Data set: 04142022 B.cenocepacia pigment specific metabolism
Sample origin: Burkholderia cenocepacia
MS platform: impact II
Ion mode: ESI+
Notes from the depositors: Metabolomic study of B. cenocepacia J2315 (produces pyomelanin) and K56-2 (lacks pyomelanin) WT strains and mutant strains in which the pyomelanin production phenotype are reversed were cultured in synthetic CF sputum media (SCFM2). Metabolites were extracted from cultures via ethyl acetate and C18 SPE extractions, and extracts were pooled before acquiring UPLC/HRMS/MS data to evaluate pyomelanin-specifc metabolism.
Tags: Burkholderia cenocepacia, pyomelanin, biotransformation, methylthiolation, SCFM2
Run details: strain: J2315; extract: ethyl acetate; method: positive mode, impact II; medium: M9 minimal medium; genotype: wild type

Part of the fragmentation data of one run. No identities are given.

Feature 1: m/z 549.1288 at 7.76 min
549.1288   100% / 547.1670   31% / 531.1196   6% / 515.1410   3% / 501.0712   9% / 487.1111   7% / 474.1391   3% / 473.0799   4% / 469.0985   5% / 459.1172   3%
456.1423   6% / 455.1383   20% / 441.1088   4% / 427.1425   4% / 363.0404   3% / 359.1341   3% / 349.0606   3% / 348.0656   6% / 347.0628   23% / 304.0632   5%
299.0603   6% / 292.1487   4% / 292.0451   10% / 291.1445   49% / 284.0528   4% / 261.0070   22% / 245.9828   7% / 232.0960   7% / 227.0191   13% / 213.0034   4%
211.9954   7% / 199.0240   14% / 196.9718   2% / 182.0890   6% / 181.0855   37% / 123.0662   3%

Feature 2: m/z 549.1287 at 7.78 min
549.1294   100% / 547.1686   9% / 532.1209   2% / 531.1197   9% / 519.0831   2% / 503.1339   2% / 502.0752   3% / 501.0723   11% / 488.1100   3% / 487.1094   8%
483.1176   2% / 473.1306   2% / 473.0782   6% / 470.0997   3% / 469.1004   7% / 459.1168   3% / 456.1421   3% / 455.1378   11% / 441.1056   4% / 437.1294   2%
427.1429   6% / 413.1266   2% / 359.1350   5% / 348.0654   2% / 347.0635   9% / 341.1232   3% / 292.0459   9% / 291.1448   21% / 261.0068   8% / 245.9835   3%
232.0961   2% / 227.0194   6% / 211.9960   3% / 199.0241   6% / 182.0889   2% / 181.0855   15%

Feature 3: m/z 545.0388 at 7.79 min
545.0374   73% / 531.1185   12% / 501.0717   17% / 498.0450   11% / 487.1091   15% / 469.1011   12% / 455.1381   8% / 427.1454   11% / 418.0507   20% / 417.0456   100%
369.0419   11% / 347.0620   27% / 232.0984   7% / 181.0850   41%

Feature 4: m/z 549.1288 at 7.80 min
549.1294   100% / 547.1683   4% / 533.1077   2% / 532.1221   3% / 531.1201   11% / 519.0840   3% / 515.0876   3% / 503.1376   3% / 502.0751   4% / 501.0725   15%
488.1102   3% / 487.1103   10% / 483.1166   3% / 473.0778   7% / 470.0969   3% / 469.0995   8% / 459.1150   4% / 456.1422   3% / 455.1382   10% / 442.1087   2%
441.1083   7% / 437.1305   2% / 427.1439   7% / 413.1280   3% / 399.1490   2% / 359.1348   6% / 355.1400   2% / 347.0635   4% / 341.1234   4% / 292.0454   5%
291.1451   13% / 261.0078   4% / 227.0189   3% / 199.0249   3% / 196.9720   2% / 181.0855   7%

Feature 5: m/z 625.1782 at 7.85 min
625.1770   66% / 336.0435   7% / 335.0403   45% / 292.1483   13% / 291.1446   100% / 289.0343   6% / 272.0502   5% / 271.0423   5% / 269.0256   4% / 239.0698   7%
123.0661   9% / 105.0329   18% / 91.0536   12%

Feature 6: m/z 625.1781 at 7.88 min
625.1773   73% / 623.0302   4% / 337.0382   4% / 336.0431   7% / 335.0402   41% / 292.1482   17% / 291.1443   100% / 289.0344   6% / 284.0503   4% / 272.0481   5%
271.0423   5% / 269.0263   4% / 239.0689   8% / 123.0658   8% / 105.0329   19% / 91.0539   11%

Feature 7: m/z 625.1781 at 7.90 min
625.1765   69% / 623.0304   7% / 337.0376   4% / 336.0441   7% / 335.0405   42% / 292.1471   15% / 291.1444   100% / 289.0350   7% / 272.0500   5% / 271.0438   5%
269.0274   4% / 239.0693   6% / 238.9831   3% / 123.0660   10% / 105.0329   21% / 91.0534   11%

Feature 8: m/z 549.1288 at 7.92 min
549.1284   100% / 531.1161   8% / 501.0713   11% / 487.1098   7% / 473.0769   5% / 427.1466   4% / 291.1449   21% / 261.0084   7% / 230.9959   4% / 227.0207   4%
211.9961   4% / 199.0242   7% / 181.0867   5%

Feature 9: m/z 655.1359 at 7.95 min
655.1354   100% / 653.1737   5% / 627.1384   5% / 593.1118   5% / 580.1429   6% / 565.1235   7% / 440.1512   3% / 425.1291   3% / 291.1446   24%

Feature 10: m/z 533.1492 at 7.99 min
533.1489   74% / 472.1186   3% / 471.1160   12% / 453.1592   8% / 243.0139   5% / 228.9942   4% / 227.9907   31% / 217.0150   5% / 216.0225   10% / 215.0189   100%
199.9954   23% / 184.9718   15% / 181.0855   11%

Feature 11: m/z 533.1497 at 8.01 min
533.1492   75% / 471.1144   9% / 453.1606   5% / 243.0149   6% / 228.9933   3% / 227.9907   29% / 217.0155   5% / 216.0226   8% / 215.0189   100% / 199.9957   18%
184.9719   14% / 181.0857   10%

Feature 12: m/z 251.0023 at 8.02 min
251.0029   10% / 249.0654   100% / 249.0065   29% / 235.9811   5% / 234.9856   4% / 233.9831   27% / 221.0701   11% / 218.9599   9% / 204.0084   5% / 203.0038   8%
202.0099   30% / 201.0036   35% / 187.9764   3% / 186.9872   23% / 185.9793   26% / 184.9724   24% / 167.0152   6% / 158.9927   7% / 157.9829   5% / 157.0313   3%
156.9778   4% / 154.0069   5% / 152.9998   9% / 146.0227   4% / 131.0304   4% / 130.0282   33% / 125.0053   7% / 121.0279   4% / 109.0280   5% / 97.0105   4%

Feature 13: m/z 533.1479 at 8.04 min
533.1412   100% / 503.0888   12% / 486.1374   4% / 485.1309   6% / 471.1156   10% / 453.1578   5% / 227.9902   22% / 216.0230   7% / 215.0192   71% / 199.9957   14%
184.9715   10% / 181.0856   8%

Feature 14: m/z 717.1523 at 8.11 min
717.1534   100% / 715.1526   3% / 699.1458   5% / 505.1393   6% / 504.1450   15% / 503.1416   65% / 488.1194   2% / 487.1099   2% / 485.1308   3% / 476.1503   2%
475.1465   9% / 457.1430   4% / 456.1430   14% / 455.1381   37% / 442.1272   4% / 441.1240   17% / 428.1523   5% / 423.1651   2% / 413.1277   2% / 291.1435   4%
181.0859   4%

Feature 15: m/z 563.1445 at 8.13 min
563.1447   100% / 533.1028   3% / 531.1195   9% / 365.0364   8% / 364.0426   12% / 363.0403   74% / 332.9925   4% / 300.0293   14% / 232.0967   14% / 201.0779   3%
182.0886   9% / 181.0854   88%

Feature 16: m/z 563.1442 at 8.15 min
563.1439   100% / 533.1055   3% / 532.1215   3% / 531.1188   11% / 365.0369   9% / 364.0428   14% / 363.0399   81% / 348.0162   3% / 332.9927   4% / 315.0371   3%
300.0290   14% / 232.0962   16% / 201.0781   3% / 182.0890   10% / 181.0853   90%

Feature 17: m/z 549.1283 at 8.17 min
549.1279   100% / 547.1132   19% / 533.1127   3% / 532.1203   4% / 531.1179   16% / 519.0789   2% / 518.0717   3% / 517.0672   6% / 515.0872   4% / 503.1285   4%
503.0695   3% / 502.0749   5% / 501.0715   21% / 499.1095   5% / 488.1064   3% / 487.1073   7% / 483.1152   4% / 474.0801   2% / 473.0787   9% / 471.0898   2%
470.0981   6% / 469.0983   11% / 459.1147   3% / 456.1398   2% / 455.1357   7% / 442.1069   3% / 441.1063   7% / 437.1282   3% / 427.1429   4% / 413.1269   4%
359.1348   6% / 341.1246   4% / 291.1442   4% / 230.9962   15% / 203.0005   3% / 181.0852   2%

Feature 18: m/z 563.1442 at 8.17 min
563.1440   100% / 533.1061   3% / 532.1215   3% / 531.1192   11% / 365.0361   8% / 364.0416   14% / 363.0392   78% / 348.0163   3% / 332.9922   4% / 300.0285   14%
232.0960   14% / 182.0887   9% / 181.0850   86%

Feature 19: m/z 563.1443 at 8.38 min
563.1443   81% / 531.1199   9% / 365.0371   8% / 364.0420   14% / 363.0394   79% / 332.9929   4% / 300.0283   15% / 232.0961   17% / 201.0776   3% / 182.0889   11%
181.0850   100%

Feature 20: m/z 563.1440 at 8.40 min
563.1439   100% / 532.1211   3% / 531.1180   12% / 365.0379   8% / 364.0425   14% / 363.0400   76% / 332.9937   3% / 300.0290   16% / 232.0964   15% / 182.0881   11%
181.0851   100%

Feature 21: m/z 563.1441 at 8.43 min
563.1440   100% / 531.1179   9% / 365.0381   7% / 364.0418   14% / 363.0397   73% / 332.9927   4% / 315.0376   4% / 300.0293   13% / 291.1457   3% / 232.0964   16%
201.0764   5% / 182.0885   10% / 181.0853   98%

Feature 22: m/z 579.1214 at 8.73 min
579.1207   100% / 532.1254   6% / 519.1027   11% / 518.1063   27% / 517.1021   92% / 500.1523   4% / 499.1468   18% / 363.0390   7% / 181.0852   9%

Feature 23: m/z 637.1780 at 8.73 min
637.1778   98% / 605.1529   8% / 592.1464   3% / 439.0708   4% / 438.0763   12% / 437.0739   46% / 422.0498   4% / 374.0620   16% / 232.0965   20% / 224.0374   4%
182.0892   9% / 181.0853   100%

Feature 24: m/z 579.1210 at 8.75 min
579.1216   80% / 532.1263   7% / 519.1017   13% / 518.1061   25% / 517.1031   100% / 500.1507   5% / 499.1474   21% / 363.0401   8% / 181.0854   8%

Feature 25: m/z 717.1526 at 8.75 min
717.1531   100% / 715.1512   4% / 688.1095   2% / 687.1086   6% / 657.1318   3% / 656.1370   7% / 655.1346   19% / 652.1492   2% / 641.1117   3% / 640.1122   8%
428.9965   4% / 410.9853   15% / 395.9611   3% / 364.9954   5% / 291.1452   31% / 181.0862   3%

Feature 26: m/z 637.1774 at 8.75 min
637.1775   90% / 605.1526   6% / 439.0695   4% / 438.0762   9% / 437.0736   45% / 422.0502   4% / 374.0626   17% / 232.0960   20% / 224.0381   3% / 182.0897   9%
181.0852   100%

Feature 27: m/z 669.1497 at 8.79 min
669.1490   100% / 624.1082   3% / 623.1086   9% / 229.1532   3% / 181.0860   5%

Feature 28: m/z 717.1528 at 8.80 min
717.1513   100% / 715.1511   17% / 701.1353   5% / 700.1449   6% / 699.1395   13% / 656.1359   4% / 655.1328   8% / 653.1470   7% / 652.1453   18% / 651.1362   5%
637.1238   9% / 437.1262   8% / 428.9945   5% / 410.9844   11% / 395.9618   4% / 366.9750   6% / 364.9958   6% / 291.1444   44% / 181.0856   4%

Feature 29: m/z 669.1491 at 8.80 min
669.1484   100% / 624.1116   5% / 623.1094   8% / 181.0840   7%

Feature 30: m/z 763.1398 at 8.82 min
763.1403   100% / 689.1215   11% / 505.1407   6% / 504.1454   11% / 503.1420   44% / 485.1313   3% / 475.1484   5% / 457.1426   3% / 456.1430   19% / 455.1380   53%
441.1229   7% / 428.1505   3% / 291.1459   10%

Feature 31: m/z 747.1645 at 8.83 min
747.1638   100% / 505.1435   8% / 504.1441   19% / 503.1422   82% / 485.1311   21% / 476.1495   10% / 475.1466   36% / 318.0562   5% / 317.0529   27% / 254.0400   5%
245.0306   25% / 232.0968   5% / 211.0421   6% / 183.0464   17% / 182.0887   4% / 181.0857   27%

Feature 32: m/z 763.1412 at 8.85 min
763.1412   100% / 689.1227   13% / 505.1382   4% / 504.1443   10% / 503.1415   48% / 485.1294   4% / 475.1469   6% / 456.1427   16% / 455.1391   57% / 441.1226   8%
291.1447   10% / 181.0853   3%

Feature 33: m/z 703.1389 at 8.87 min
703.1387   100% / 701.1584   43% / 487.1414   7% / 486.1385   15% / 472.1192   6% / 471.1176   23% / 454.1612   5% / 453.1588   18% / 452.1502   6% / 414.9970   9%
414.0026   16% / 413.0012   61% / 399.9752   8% / 398.9810   10% / 397.9779   47% / 381.0108   4% / 380.0170   9% / 379.0135   44% / 368.0019   6% / 367.0083   13%
366.0046   55% / 364.9969   13% / 363.9886   7% / 345.0236   7% / 291.1454   13% / 181.0877   5%

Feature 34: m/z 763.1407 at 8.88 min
763.1417   100% / 689.1191   7% / 504.1424   8% / 503.1424   34% / 475.1439   4% / 456.1430   13% / 455.1385   40% / 441.1239   6% / 291.1429   9%

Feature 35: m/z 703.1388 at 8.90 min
703.1385   100% / 701.1574   41% / 486.1400   14% / 472.1180   6% / 471.1159   19% / 453.1605   15% / 452.1499   6% / 414.9992   12% / 414.0030   13% / 412.9998   63%
399.9768   7% / 398.9820   8% / 397.9774   41% / 381.0095   8% / 380.0146   8% / 379.0128   45% / 368.0017   6% / 367.0079   14% / 366.0042   57% / 364.9968   9%
363.9874   8% / 291.1451   16% / 181.0861   5%

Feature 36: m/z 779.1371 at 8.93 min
779.1349   100% / 777.1287   6% / 505.1398   6% / 504.1443   15% / 503.1406   70% / 485.1323   13% / 475.1471   15% / 317.0519   11% / 291.1452   13% / 278.9974   5%
278.0033   8% / 277.0018   73% / 258.9898   6% / 243.9673   17% / 181.0847   12%

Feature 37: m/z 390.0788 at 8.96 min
390.0789   100% / 372.0678   20% / 357.0980   6% / 354.0586   6% / 345.0997   10% / 310.0877   6% / 290.0804   37% / 283.0970   6% / 275.9900   8% / 274.9860   98%
272.0703   24% / 258.0917   5% / 231.9674   6%

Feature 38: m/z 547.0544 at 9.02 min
217.0144   7% / 216.0242   10% / 215.0188   100% / 181.0309   30% / 169.0317   6% / 168.0222   5% / 167.0151   10% / 139.0210   6%

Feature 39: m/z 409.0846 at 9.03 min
409.0842   100% / 344.0777   13% / 316.0824   15% / 315.0768   8% / 300.0317   12% / 284.0370   10% / 282.0210   9% / 272.0375   18% / 256.0427   18% / 254.0267   8%
250.0490   10% / 239.0590   7% / 212.0699   9% / 122.0587   6% / 120.0443   19% / 108.0437   6%

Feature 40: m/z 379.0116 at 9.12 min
379.0113   100% / 363.9896   12% / 362.9820   4% / 349.9676   4% / 348.9654   18% / 333.0056   5% / 332.0103   11% / 331.0082   66% / 318.0020   4%
